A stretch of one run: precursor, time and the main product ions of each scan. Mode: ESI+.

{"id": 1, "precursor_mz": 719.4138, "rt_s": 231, "mass": [387.2057,373.1892,372.1774,371.1740,357.1938,356.1819,355.1786,354.1692,353.1632,311.1494], "ab": [812,425,165,661,337,224,1000,246,239,157]}

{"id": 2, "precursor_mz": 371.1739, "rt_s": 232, "mass": [371.1748,369.1561,340.1509,339.1466,311.1497,257.0628,245.0619,202.0398,188.0237,159.0167], "ab": [191,81,186,1000,293,375,269,306,301,89]}

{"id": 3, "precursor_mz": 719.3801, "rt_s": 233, "mass": [387.2065,373.1887,372.1779,371.1743,355.1779,354.1702,353.1631,339.1468,311.1497,202.0408], "ab": [155,242,221,1000,295,424,292,252,361,194]}

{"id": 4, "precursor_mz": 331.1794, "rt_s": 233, "mass": [165.0675,161.0719,149.0709,147.0549,145.0755,135.0538,133.0744,119.0568,107.0548,105.0395], "ab": [1000,668,668,767,793,915,715,707,721,943]}

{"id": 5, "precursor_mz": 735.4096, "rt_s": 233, "mass": [389.2164,388.2098,387.2062,385.1909,373.2260,373.1894,371.1736,357.1916,356.1810,355.1787], "ab": [77,269,1000,143,88,83,138,66,159,683]}

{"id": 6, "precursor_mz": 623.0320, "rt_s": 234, "mass": [623.0320,558.0139,540.0035,477.9849,475.9886,455.9826,415.9654,413.9700,393.9626,331.9427], "ab": [1000,250,809,286,134,136,98,94,171,83]}

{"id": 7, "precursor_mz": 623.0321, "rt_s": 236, "mass": [623.0317,558.0154,541.0072,540.0046,477.9857,475.9897,455.9814,415.9659,413.9698,393.9631], "ab": [1000,268,97,811,279,182,155,111,108,170]}

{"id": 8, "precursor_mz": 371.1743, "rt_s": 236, "mass": [371.1751,369.1896,369.1593,355.1758,354.1661,353.1619,339.1457,325.1646,271.1154,271.0788], "ab": [467,87,114,119,232,1000,108,98,105,92]}

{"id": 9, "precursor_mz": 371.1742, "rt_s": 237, "mass": [371.1743,369.1948,355.1738,354.1689,353.1633,325.1650,271.1160,271.0790,187.0163,119.0558], "ab": [430,131,76,258,1000,126,134,98,106,70]}

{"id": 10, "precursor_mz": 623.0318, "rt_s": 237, "mass": [623.0319,558.0157,541.0072,540.0038,477.9849,475.9904,455.9818,415.9656,413.9696,393.9630], "ab": [1000,233,93,729,266,147,142,99,97,139]}

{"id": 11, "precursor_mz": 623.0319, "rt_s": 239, "mass": [623.0319,558.0150,540.0038,477.9847,475.9893,455.9827,415.9658,413.9700,393.9637,331.9440], "ab": [1000,268,829,297,160,148,106,103,180,86]}

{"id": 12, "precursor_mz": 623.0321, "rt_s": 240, "mass": [623.0314,558.0145,541.0052,540.0040,477.9846,475.9893,455.9824,415.9654,413.9700,393.9631], "ab": [1000,254,91,825,273,151,151,102,103,153]}

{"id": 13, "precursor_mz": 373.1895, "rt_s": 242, "mass": [373.1895,371.1732,355.1815,343.1769,339.1502,301.1647,259.1494,119.0564,105.0390,100.9403], "ab": [1000,28,13,17,16,17,26,12,15,15]}

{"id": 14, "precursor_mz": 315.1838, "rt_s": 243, "mass": [177.0688,161.0723,149.0711,135.0537,133.0744,131.0578,121.0725,119.0565,107.0554,105.0394], "ab": [1000,299,679,362,373,384,426,386,362,451]}

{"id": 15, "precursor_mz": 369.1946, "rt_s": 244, "mass": [369.1949,340.1505,339.1474,311.1482,257.0635,245.0626,202.0406,188.0228,177.0686,159.0176], "ab": [1000,137,998,278,508,200,263,241,122,102]}

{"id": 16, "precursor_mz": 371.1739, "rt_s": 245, "mass": [371.1720,369.1947,340.1491,339.1456,311.1492,257.0627,245.0616,202.0396,188.0233,159.0172], "ab": [146,116,157,1000,287,380,200,265,206,94]}

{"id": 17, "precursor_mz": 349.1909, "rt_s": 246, "mass": [347.2093,329.1972,255.1587,237.1463,209.1131,197.1119,195.0956,177.0685,149.0710,121.0726], "ab": [1000,709,869,437,427,555,779,563,532,502]}

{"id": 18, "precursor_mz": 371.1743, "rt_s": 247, "mass": [371.1757,369.1949,339.1456,325.1651,311.1489,259.1130,257.0616,203.0475,188.0235,147.0904], "ab": [852,687,1000,223,376,146,479,159,186,143]}

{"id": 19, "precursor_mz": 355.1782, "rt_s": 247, "mass": [355.1784,353.1613,339.1492,337.1668,279.1137,261.1016,140.9972,133.0737,121.0739,109.0343], "ab": [1000,46,28,26,40,32,25,29,30,24]}

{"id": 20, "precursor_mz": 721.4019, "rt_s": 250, "mass": [405.2151,405.1810,404.1751,403.1716,401.2213,386.1643,385.1605,357.1640,355.1783,301.2037], "ab": [56,61,107,427,84,233,1000,60,59,62]}

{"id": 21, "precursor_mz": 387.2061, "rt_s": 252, "mass": [387.2067,385.1862,371.1777,357.1629,356.1795,355.1776,339.1521,337.1675,217.0628,84.9262], "ab": [627,407,62,101,159,1000,88,81,68,130]}

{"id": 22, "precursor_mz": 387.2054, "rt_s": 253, "mass": [387.2054,385.1884,373.1873,369.1969,357.1873,356.1819,355.1789,327.1811,231.1201,84.9251], "ab": [869,500,57,70,85,157,1000,99,75,73]}

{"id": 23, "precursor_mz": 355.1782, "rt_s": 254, "mass": [355.1786,353.1646,279.1148,171.0937,147.0542,145.0739,107.0542,105.0388,93.0375,91.0227], "ab": [1000,133,39,47,51,41,41,49,43,47]}

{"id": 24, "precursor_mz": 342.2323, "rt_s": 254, "mass": [342.2326,300.2190,283.1921,175.0894,161.0722,159.0930,159.0565,149.0707,145.0756,107.0552], "ab": [407,218,194,236,515,194,303,1000,218,198]}

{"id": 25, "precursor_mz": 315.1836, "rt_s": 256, "mass": [161.0723,157.0770,149.0710,147.0550,145.0753,143.0599,133.0744,131.0585,119.0566,105.0395], "ab": [928,844,876,846,729,959,666,954,949,1000]}

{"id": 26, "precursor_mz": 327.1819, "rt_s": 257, "mass": [327.1821,197.1121,169.0795,159.0938,157.0769,149.0717,143.0601,133.0723,119.0562,93.0380], "ab": [1000,118,113,210,123,223,108,99,132,98]}

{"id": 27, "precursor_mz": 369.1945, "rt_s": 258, "mass": [369.1951,337.1640,289.1697,247.9185,173.0722,161.0719,151.0517,145.0748,109.0709,105.0386], "ab": [1000,45,37,32,32,39,59,31,41,48]}

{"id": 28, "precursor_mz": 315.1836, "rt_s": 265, "mass": [175.0888,161.0717,159.0933,157.0767,149.0712,145.0758,133.0744,131.0583,119.0565,105.0392], "ab": [594,1000,653,812,647,824,689,770,843,825]}

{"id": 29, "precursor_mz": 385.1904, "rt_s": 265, "mass": [385.1893,383.1738,369.1916,356.1819,355.1767,339.1790,327.1809,149.0725,145.0753,133.0743], "ab": [890,337,147,110,1000,181,296,115,110,110]}

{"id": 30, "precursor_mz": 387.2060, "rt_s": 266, "mass": [387.2055,385.1901,385.1559,369.1961,357.1879,356.1803,355.1772,339.1819,337.1679,149.0704], "ab": [1000,338,106,313,75,169,938,128,70,72]}

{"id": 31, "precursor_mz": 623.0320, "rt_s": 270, "mass": [623.0319,558.0153,540.0041,477.9842,475.9889,455.9821,415.9659,413.9699,393.9631,331.9443], "ab": [1000,264,845,310,187,158,121,124,181,103]}

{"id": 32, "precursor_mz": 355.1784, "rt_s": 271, "mass": [355.1783,353.1642,161.0712,159.0560,147.0570,145.0724,135.0557,133.0739,121.0356,91.0201], "ab": [1000,84,60,80,73,60,66,82,63,66]}

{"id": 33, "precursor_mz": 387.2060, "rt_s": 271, "mass": [387.2061,385.1896,371.1743,356.1799,355.1793,339.1873,287.1087,133.0728,119.0574,109.0368], "ab": [1000,752,78,181,898,107,78,71,94,69]}

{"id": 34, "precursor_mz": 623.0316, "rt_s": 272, "mass": [623.0319,558.0151,540.0043,477.9861,475.9891,455.9826,415.9656,413.9695,393.9633,331.9435], "ab": [1000,272,905,310,199,169,112,127,208,104]}

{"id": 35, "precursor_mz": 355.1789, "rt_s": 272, "mass": [355.1773,353.1597,199.1262,175.0508,161.0716,149.0726,149.0278,147.0909,145.0751,119.0555], "ab": [1000,99,58,69,101,75,57,55,120,62]}

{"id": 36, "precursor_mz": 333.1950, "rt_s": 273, "mass": [175.0898,161.0715,157.0764,149.0716,147.0545,145.0753,133.0748,131.0582,119.0564,105.0391], "ab": [508,743,405,1000,543,395,542,532,572,653]}

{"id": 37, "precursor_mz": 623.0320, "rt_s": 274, "mass": [623.0319,558.0155,540.0039,477.9849,475.9883,455.9823,415.9668,413.9691,393.9635,331.9427], "ab": [1000,288,864,316,189,162,119,131,185,114]}

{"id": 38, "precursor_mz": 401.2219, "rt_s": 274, "mass": [401.2227,399.2058,372.1737,371.1727,369.1920,341.1982,331.1817,327.1812,299.1519,163.0131], "ab": [1000,85,25,318,126,50,30,24,22,27]}

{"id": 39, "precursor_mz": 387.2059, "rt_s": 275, "mass": [387.2056,385.1916,360.2447,357.2110,356.2104,356.1799,355.1771,192.1177,157.0754,134.0701], "ab": [1000,410,326,169,174,156,750,494,175,572]}

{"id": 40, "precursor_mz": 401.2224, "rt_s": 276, "mass": [401.2224,399.2072,373.1920,372.1757,371.1736,369.1921,355.1442,339.1801,327.1848,119.0569], "ab": [1000,51,27,35,196,69,38,49,52,25]}

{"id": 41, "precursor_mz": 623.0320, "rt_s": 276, "mass": [623.0316,558.0158,541.0068,540.0040,477.9851,475.9894,455.9817,415.9657,413.9705,393.9629], "ab": [1000,245,95,787,289,164,137,94,96,137]}

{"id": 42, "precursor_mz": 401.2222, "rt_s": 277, "mass": [401.2220,399.2059,372.2113,372.1788,371.2075,371.1746,369.1953,339.1816,331.1779,245.1337], "ab": [1000,25,27,83,115,451,57,31,26,24]}

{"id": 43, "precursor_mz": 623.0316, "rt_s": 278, "mass": [623.0313,558.0148,541.0060,540.0037,477.9854,475.9895,455.9823,415.9661,413.9698,393.9627], "ab": [1000,254,96,778,280,159,137,106,100,153]}

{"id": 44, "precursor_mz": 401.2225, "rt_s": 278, "mass": [401.2221,373.1779,372.1766,371.1744,370.1962,369.1937,339.1859,331.1770,245.1347,163.0118], "ab": [1000,22,122,589,16,68,16,33,31,26]}

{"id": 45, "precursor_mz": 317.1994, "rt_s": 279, "mass": [161.0722,149.0708,145.0751,143.0597,133.0740,131.0583,119.0572,107.0553,105.0396,93.0370], "ab": [824,901,777,642,866,635,1000,708,903,666]}

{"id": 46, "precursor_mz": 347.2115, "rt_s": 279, "mass": [147.0551,145.0753,135.0537,133.0744,131.0582,129.0422,123.0165,119.0574,107.0550,105.0387], "ab": [1000,672,633,756,829,628,721,872,723,637]}

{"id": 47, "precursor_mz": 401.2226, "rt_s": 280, "mass": [401.2223,399.2056,372.1786,371.2059,371.1738,370.1949,369.1923,355.1771,339.1832,331.1773], "ab": [1000,41,114,195,569,30,96,26,56,35]}

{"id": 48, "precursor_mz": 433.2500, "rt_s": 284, "mass": [433.2488,431.2355,404.2027,403.2010,401.2245,388.2093,363.2046,359.2072,338.1728,209.0577], "ab": [1000,64,252,882,143,44,115,68,115,87]}

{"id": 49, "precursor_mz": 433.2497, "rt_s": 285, "mass": [433.2497,431.2323,404.2063,403.2014,401.2189,387.2042,387.1411,363.2045,347.1817,209.0599], "ab": [918,68,208,1000,143,45,38,152,36,76]}

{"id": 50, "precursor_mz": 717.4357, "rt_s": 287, "mass": [403.2280,402.2259,401.2221,399.2059,386.1984,372.1787,371.1740,369.1941,339.1815,337.1668], "ab": [40,277,1000,36,22,29,141,40,25,24]}

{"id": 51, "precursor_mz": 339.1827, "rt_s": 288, "mass": [339.1822,337.1682,209.1124,161.0697,159.0927,149.0707,147.0926,135.0525,133.0741,107.0556], "ab": [1000,41,20,26,20,56,20,22,26,37]}

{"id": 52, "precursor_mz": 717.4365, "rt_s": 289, "mass": [437.1789,419.1678,403.2337,402.2266,401.2224,401.1573,399.2066,371.1763,370.1985,369.1952], "ab": [45,60,36,111,415,45,51,59,245,1000]}

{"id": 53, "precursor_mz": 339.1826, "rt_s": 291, "mass": [339.1829,209.1111,161.1092,159.0939,145.0740,133.0735,131.0575,119.0558,109.0731,81.0355], "ab": [1000,17,17,17,41,19,21,22,23,18]}

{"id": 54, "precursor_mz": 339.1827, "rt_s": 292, "mass": [339.1826,283.1935,175.0902,161.1095,161.0722,149.0706,143.0603,135.0531,131.0578,107.0554], "ab": [1000,41,44,38,80,44,37,41,66,50]}

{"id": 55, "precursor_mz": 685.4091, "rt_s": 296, "mass": [373.1902,371.2068,371.1786,370.1987,369.1946,367.1782,355.1778,341.2002,339.1816,337.1659], "ab": [20,111,50,225,1000,13,26,19,43,14]}

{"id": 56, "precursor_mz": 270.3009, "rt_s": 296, "mass": [270.3012,213.1441,187.2024,186.1998,184.1866,171.0965,169.0765,145.0785,102.0970,91.0196], "ab": [1000,20,49,367,41,17,18,16,50,22]}

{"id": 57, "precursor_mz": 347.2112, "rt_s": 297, "mass": [177.0692,159.0924,149.0704,147.0551,145.0754,133.0737,131.0587,119.0570,107.0548,105.0393], "ab": [1000,652,884,867,781,791,843,919,695,662]}

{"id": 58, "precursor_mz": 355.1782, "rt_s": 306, "mass": [355.1797,353.1672,217.1024,175.0891,147.0898,145.0769,131.0583,107.0558,95.0537,81.0360], "ab": [1000,124,116,60,68,102,70,109,60,99]}

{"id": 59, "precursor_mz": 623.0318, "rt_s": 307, "mass": [623.0320,558.0155,541.0068,540.0036,477.9843,475.9891,455.9821,415.9660,413.9700,393.9633], "ab": [1000,284,107,887,319,204,176,107,129,201]}

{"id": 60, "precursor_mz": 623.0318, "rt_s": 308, "mass": [623.0315,558.0152,540.0035,477.9849,475.9888,455.9818,415.9657,413.9701,393.9629,331.9433], "ab": [1000,279,825,315,194,169,122,129,190,102]}

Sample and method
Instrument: maXis
Sample: method: C18 reverse phase, ESI positive, maXis; extract: dichloromethane-methanol (1:1); run type: standard
Data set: Sarcophyton coral samples from Palau
